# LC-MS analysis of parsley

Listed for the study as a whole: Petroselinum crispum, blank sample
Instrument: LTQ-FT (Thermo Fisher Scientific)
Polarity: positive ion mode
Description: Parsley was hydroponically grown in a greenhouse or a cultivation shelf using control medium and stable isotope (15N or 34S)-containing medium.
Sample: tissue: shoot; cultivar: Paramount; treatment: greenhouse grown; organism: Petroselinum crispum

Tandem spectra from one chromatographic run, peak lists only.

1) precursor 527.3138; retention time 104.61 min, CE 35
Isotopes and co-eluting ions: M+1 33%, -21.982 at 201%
393.2237:97 394.2529:100

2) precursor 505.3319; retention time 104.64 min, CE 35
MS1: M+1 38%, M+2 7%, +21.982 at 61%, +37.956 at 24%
271.1119:13 345.3246:16 347.1853:15 389.2136:15 405.3718:26 417.3481:21 431.3484:34 445.4407:51 447.3972:53 487.3894:100

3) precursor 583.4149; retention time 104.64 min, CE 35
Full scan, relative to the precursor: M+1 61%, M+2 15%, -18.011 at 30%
221.0883:13 329.1623:9 371.1998:20 491.4930:19 492.3979:23 510.4600:10 547.5751:10 565.4370:52 566.5983:100 567.3395:71

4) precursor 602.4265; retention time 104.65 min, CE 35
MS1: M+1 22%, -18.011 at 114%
333.3745:22 422.1100:28 446.3149:19 454.3911:17 510.5933:19 543.7311:100 544.6996:23 558.1940:32 574.3157:19 584.4761:94

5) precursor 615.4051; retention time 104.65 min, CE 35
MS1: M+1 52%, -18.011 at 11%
221.0030:11 286.2753:21 377.2430:18 513.2281:12 523.2253:100 527.3584:18 553.6414:11 555.4766:22 557.4510:26 597.3923:76

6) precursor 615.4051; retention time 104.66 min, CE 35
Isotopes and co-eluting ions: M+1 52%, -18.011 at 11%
286.0361:13 461.3439:13 485.2515:17 525.3133:20 529.3748:38 555.5794:19 557.4695:21 559.4945:87 573.6136:12 599.5220:100

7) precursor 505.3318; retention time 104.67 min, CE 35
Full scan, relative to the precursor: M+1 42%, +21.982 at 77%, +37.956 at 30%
269.2482:16 271.2095:18 313.0359:12 323.0730:13 405.4187:35 417.3358:19 431.2418:22 445.4082:53 447.3712:46 487.2863:100

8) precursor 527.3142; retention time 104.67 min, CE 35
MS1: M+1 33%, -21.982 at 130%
393.2234:100

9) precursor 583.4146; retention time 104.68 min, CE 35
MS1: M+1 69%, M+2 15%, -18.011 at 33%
194.8993:9 221.1736:11 328.9852:10 371.1376:11 491.3052:20 492.2769:22 547.2971:7 565.4501:42 566.6304:52 567.3250:100

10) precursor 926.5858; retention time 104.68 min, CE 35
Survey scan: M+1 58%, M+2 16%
436.4783:22 734.6412:44 795.7690:24 804.8820:27 838.6933:48 853.0177:33 864.4186:27 865.9434:25 898.9658:22 908.8444:100

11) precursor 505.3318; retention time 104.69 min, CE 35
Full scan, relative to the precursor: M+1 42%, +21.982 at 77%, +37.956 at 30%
270.1074:67 293.1757:18 323.2689:19 418.3018:23 446.4046:40 447.3268:39 448.4937:68 460.3432:19 488.4476:100 489.2974:36

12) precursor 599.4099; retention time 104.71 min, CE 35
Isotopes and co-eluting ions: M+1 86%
209.1635:5 221.2097:14 377.1237:6 391.2759:5 441.3853:6 489.3689:4 493.5239:4 507.4422:100 563.4123:9 581.4153:49

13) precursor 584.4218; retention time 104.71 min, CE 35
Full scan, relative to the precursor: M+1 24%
167.1282:6 211.1559:8 221.1793:7 329.0258:11 371.1639:21 492.1452:19 548.4556:9 565.3973:19 566.5732:66 567.4152:100

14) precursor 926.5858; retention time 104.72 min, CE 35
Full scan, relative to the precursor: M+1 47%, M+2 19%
600.4146:22 616.4863:20 690.1653:21 742.7279:28 792.4984:67 838.3382:62 852.5532:31 867.7446:39 868.6238:77 908.9627:100

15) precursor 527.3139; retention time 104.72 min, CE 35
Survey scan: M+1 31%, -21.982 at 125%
393.2299:100

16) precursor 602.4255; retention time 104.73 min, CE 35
385.1104:12 472.3724:21 510.4002:20 514.5140:21 528.3712:13 542.8777:35 544.0516:23 544.7172:17 584.4561:100 585.4058:14

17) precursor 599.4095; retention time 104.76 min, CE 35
221.0897:15 233.2262:5 281.1624:5 377.3438:8 391.4047:5 441.3584:6 493.3998:6 507.3336:100 563.4233:11 581.3336:57

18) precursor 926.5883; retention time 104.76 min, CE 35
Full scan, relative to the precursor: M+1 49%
734.5589:15 762.3168:11 784.9992:11 839.7311:19 849.6020:16 867.6825:57 868.7628:100 869.7439:12 908.8885:16 909.7576:19

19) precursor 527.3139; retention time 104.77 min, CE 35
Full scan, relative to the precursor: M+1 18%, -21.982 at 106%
393.2729:100

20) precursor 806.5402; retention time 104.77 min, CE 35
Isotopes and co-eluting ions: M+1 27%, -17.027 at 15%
704.6332:29 719.8105:27 732.5577:46 744.5458:26 745.3993:29 746.4814:89 748.5307:43 773.1346:25 787.6859:100 788.6526:68

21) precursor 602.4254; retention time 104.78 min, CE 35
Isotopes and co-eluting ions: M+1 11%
256.2979:22 451.1250:23 475.0187:18 530.3449:15 541.5468:19 544.3823:63 552.5474:16 556.0909:19 558.5637:26 584.5468:100

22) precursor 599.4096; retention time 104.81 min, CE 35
221.0770:17 364.2772:6 377.1802:10 391.2165:9 441.2834:9 507.3189:100 525.2723:6 541.5370:6 563.4106:14 581.3990:94

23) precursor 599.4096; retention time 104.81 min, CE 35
265.2769:9 342.2827:5 442.6656:8 446.5089:5 449.3784:30 508.4763:23 542.2639:8 544.4934:7 564.4249:9 582.5143:100

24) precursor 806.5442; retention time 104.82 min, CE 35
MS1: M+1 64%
533.0719:43 648.6126:35 659.8004:40 746.6163:100 748.6394:82 761.8182:36 770.5930:49 787.4673:40 788.4506:78 789.2357:40

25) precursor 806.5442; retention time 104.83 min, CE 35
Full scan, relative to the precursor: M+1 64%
563.2582:27 607.6035:17 675.3135:19 719.4883:45 729.2891:17 733.4501:42 747.5477:31 749.5390:31 788.6634:23 789.6085:100

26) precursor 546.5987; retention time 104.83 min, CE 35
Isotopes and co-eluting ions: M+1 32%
294.3351:7 296.3592:100 297.3220:13 409.2473:2 410.1251:4 528.6133:3 529.4726:3

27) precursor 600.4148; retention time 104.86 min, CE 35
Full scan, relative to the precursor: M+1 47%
221.1333:15 360.9319:14 449.1406:94 507.4116:43 508.3590:42 540.3720:14 564.5157:33 572.4377:16 582.2985:100 583.1987:14

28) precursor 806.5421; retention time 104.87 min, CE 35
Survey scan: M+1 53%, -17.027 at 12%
370.9466:39 632.4703:35 732.6127:36 744.6523:40 745.8543:33 746.6522:73 748.6558:100 771.1046:30 788.0046:52 788.6618:89

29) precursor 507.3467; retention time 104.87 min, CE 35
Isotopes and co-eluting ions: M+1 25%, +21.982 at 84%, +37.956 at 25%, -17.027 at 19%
269.1930:20 271.2458:18 349.0008:16 405.3086:27 407.2057:17 419.2731:20 433.2890:19 447.4239:74 449.2531:42 489.3521:100

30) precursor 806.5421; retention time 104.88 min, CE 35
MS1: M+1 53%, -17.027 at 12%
533.2686:25 621.0743:32 677.5967:32 689.4922:24 719.6493:23 733.0786:43 747.0568:60 747.7076:67 749.4526:23 789.4938:100

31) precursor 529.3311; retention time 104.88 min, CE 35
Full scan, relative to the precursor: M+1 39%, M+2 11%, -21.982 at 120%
393.2526:100 395.1849:69

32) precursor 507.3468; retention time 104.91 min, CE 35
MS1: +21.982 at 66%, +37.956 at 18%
269.2523:23 296.3614:45 335.2238:22 389.3221:26 419.3304:43 433.3897:24 447.4529:85 449.4255:50 461.3540:24 489.4421:100

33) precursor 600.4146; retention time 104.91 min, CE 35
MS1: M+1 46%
370.4496:9 378.2494:11 449.3001:64 486.5155:13 508.3607:26 526.4596:15 540.2967:13 542.5422:11 555.7303:12 582.5201:100

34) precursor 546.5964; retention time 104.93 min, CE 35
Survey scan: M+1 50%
296.3129:100 297.3489:18 409.3647:3 410.1588:6 412.2360:4 488.4150:3

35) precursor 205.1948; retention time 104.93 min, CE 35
80.9966:6 95.0441:22 107.0405:9 108.9723:30 121.0885:25 123.0251:12 135.1210:41 149.1563:100 163.0869:13 177.0543:3

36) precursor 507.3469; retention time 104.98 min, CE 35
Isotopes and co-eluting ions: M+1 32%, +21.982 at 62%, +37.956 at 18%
256.2014:41 297.2788:20 389.3650:22 405.1912:25 419.3142:35 447.3934:66 449.2847:41 461.4549:20 471.2780:20 489.3526:100

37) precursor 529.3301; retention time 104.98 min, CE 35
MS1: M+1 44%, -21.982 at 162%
393.2275:99 394.1703:5 395.2313:100

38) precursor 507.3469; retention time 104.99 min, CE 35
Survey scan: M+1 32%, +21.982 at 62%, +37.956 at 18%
270.2853:16 297.3237:30 376.1288:17 378.3808:15 392.4191:19 446.4214:23 448.4519:40 449.1949:16 472.5499:17 490.2884:100

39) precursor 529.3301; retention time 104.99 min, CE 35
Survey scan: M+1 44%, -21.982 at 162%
392.2695:2 393.3521:81 394.2554:87 395.2338:76 396.2862:100

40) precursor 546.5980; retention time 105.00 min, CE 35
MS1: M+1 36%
294.3281:9 296.3716:100 409.2721:4 410.1341:7 411.0256:2 412.1600:5 488.4141:2 528.3335:2 529.3289:3

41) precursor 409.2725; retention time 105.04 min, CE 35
275.2917:100

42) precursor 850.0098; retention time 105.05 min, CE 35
349.3367:57 458.7216:100 728.3118:43 745.1278:60

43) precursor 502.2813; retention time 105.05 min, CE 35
207.1575:12 251.2126:100 305.3124:18 460.4522:10 466.9491:24 485.0718:14

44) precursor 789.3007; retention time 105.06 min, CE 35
621.4172:80 623.2548:100

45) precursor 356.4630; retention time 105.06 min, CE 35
108.0231:81 145.0805:20 146.0773:27 177.1259:26 218.2365:23 258.1458:100 268.0757:18 314.8316:92 338.3370:90

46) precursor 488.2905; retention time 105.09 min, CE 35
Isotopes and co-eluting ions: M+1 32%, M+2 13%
147.0245:9 163.0137:5 189.0715:3 207.0492:18 250.9661:100 277.0243:6 295.0028:3 338.9641:15 380.2302:9 380.9706:53

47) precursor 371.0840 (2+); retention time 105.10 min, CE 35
144.9607:3 281.0641:10 289.9974:100 458.7895:4 488.8937:8 518.8882:3 578.8560:16

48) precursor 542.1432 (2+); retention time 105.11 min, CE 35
288.8669:13 290.0481:57 369.9557:32 370.9967:100 458.9413:6 477.8740:5 488.9555:7 495.9615:13 578.8943:18 740.9545:95

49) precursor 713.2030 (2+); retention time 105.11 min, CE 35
288.5159:2 290.1188:3 369.5042:4 370.7798:16 540.9472:28 541.9894:100 740.9431:14

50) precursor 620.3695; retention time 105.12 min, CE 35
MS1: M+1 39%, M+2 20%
191.0476:31 207.0820:56 219.0528:56 234.9428:50 251.0521:77 262.8875:100 278.9981:45 512.7735:30 561.4255:36 601.7118:75

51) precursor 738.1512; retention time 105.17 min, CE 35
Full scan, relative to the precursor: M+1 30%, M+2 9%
271.1547:77 395.7991:50 455.8159:72 485.0881:21 485.8961:22 519.1423:36 566.7289:29 575.7181:53 605.0729:100 606.1556:27

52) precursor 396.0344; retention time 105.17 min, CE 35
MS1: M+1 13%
146.9765:13 234.0417:6 276.0471:100 287.9125:5 305.9801:61 321.8534:4 338.1567:4 365.9646:8 377.2935:4 377.9390:14

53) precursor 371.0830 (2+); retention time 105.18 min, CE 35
144.8999:3 281.0742:8 290.0389:100 329.8789:5 488.9028:6 518.8278:2 578.9631:14

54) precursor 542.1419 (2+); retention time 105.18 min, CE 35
281.1141:5 288.8574:8 290.0060:54 370.1440:19 371.0337:100 458.8524:7 489.0145:7 495.8572:7 578.9020:16 740.9171:89

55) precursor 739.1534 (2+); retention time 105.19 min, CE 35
319.3267:56 324.1907:68 396.7070:58 456.5882:68 515.7363:62 568.7043:58 577.0767:41 606.9791:100 720.5131:45 721.6502:39

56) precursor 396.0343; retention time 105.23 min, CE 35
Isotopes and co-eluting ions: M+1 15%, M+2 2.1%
147.0204:4 234.0348:5 275.9695:100 305.9618:58 306.9023:3 315.1436:5 336.0390:3 365.9072:7 377.3242:3 377.9862:9

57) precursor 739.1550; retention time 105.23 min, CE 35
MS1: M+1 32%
273.2097:33 397.2725:81 414.1939:33 517.0313:29 558.8486:35 567.9182:100 576.9073:59 607.3480:39 656.7998:40 720.5134:67

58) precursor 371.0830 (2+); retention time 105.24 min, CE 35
281.1111:11 289.9945:100 329.8318:16 347.9125:3 353.0411:3 357.0331:2 458.6815:3 489.0920:5 578.9543:14

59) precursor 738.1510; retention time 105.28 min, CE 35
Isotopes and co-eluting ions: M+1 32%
271.0093:100 275.9891:41 395.7180:50 455.9374:74 515.9155:64 557.7159:58 575.7543:85 605.4152:47 648.5035:47 657.0452:54

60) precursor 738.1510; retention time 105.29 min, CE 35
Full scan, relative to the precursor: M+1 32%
277.1502:58 396.9714:100 487.6964:47 498.7466:47 516.8199:95 576.5829:65 577.4249:91 608.6657:55 639.8334:44 678.8852:73

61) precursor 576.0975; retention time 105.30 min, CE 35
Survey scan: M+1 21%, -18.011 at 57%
275.9463:19 294.0582:100 396.0076:47 413.1468:24 413.9086:55 456.0552:41 486.2931:25 536.4388:14 557.5473:22 558.6315:16

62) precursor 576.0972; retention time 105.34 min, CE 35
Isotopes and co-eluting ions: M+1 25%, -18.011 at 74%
276.0620:44 294.0684:74 324.0754:24 395.9224:96 413.9159:100 456.0115:79 485.8527:21 552.4583:28 557.5777:51 558.2812:21

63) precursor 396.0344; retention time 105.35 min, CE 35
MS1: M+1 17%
275.9395:31 277.0506:100 306.2249:28 307.0500:68 310.0582:43 316.0917:43 336.9103:27 355.9503:38 378.3770:9 379.1549:18

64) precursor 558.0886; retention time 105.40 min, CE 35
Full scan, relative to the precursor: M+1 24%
276.0514:50 396.0560:97 426.0867:18 468.0740:100 472.6896:25 474.0493:24 481.4584:49 483.2975:25 539.9658:89 548.6016:44

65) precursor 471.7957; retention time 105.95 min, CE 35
382.3835:28 398.7126:49 412.0776:44 416.2186:50 430.1490:38 435.3215:50 441.6589:29 447.9362:49 451.4049:35 453.9236:100

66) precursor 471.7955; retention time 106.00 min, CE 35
218.0668:54 359.0332:100 411.9751:42 418.0159:35 427.0700:27 430.1467:48 435.9498:39 451.2781:70 453.6948:47

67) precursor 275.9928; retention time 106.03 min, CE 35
169.9569:46 173.9574:92 182.0288:14 197.9794:22 200.0020:41 209.9805:27 216.0180:34 227.9616:100 246.0051:14 258.0052:46

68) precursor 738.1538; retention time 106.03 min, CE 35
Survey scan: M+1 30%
276.0745:36 396.0025:40 415.9586:40 455.9395:70 479.6688:53 547.4368:27 557.6731:71 565.9871:68 566.7024:92 576.0439:100

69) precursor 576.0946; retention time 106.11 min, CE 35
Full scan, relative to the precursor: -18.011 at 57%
294.0891:26 395.9781:45 414.0439:100 455.9143:43 516.6234:33 527.4971:26 536.3411:31 539.3612:49 549.9211:34 552.3287:26

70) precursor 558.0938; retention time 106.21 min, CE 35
275.8291:53 435.8795:15 445.5225:100 468.0661:19 469.3975:11 473.6700:14 475.0313:11 489.8688:11 498.0213:37 539.7171:47

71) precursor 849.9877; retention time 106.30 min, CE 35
656.6064:100 820.7241:56

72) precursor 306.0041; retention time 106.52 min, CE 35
185.9418:8 199.9164:6 209.9485:16 227.9026:28 239.9926:40 259.9801:27 269.9274:15 275.9821:8 282.0170:7 287.9684:100

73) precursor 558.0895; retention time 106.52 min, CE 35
276.2076:22 395.8857:47 484.1338:18 492.3833:23 504.0289:37 505.2321:35 511.6166:41 519.4142:29 527.5916:100 539.7093:67

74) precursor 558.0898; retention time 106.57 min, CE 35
275.9022:24 363.9783:20 395.9399:100 428.8804:25 482.9342:24 499.1047:20 519.8645:57 526.2421:33 527.6332:67 534.7178:22

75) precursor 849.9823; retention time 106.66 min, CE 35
676.0897:49 719.2330:100
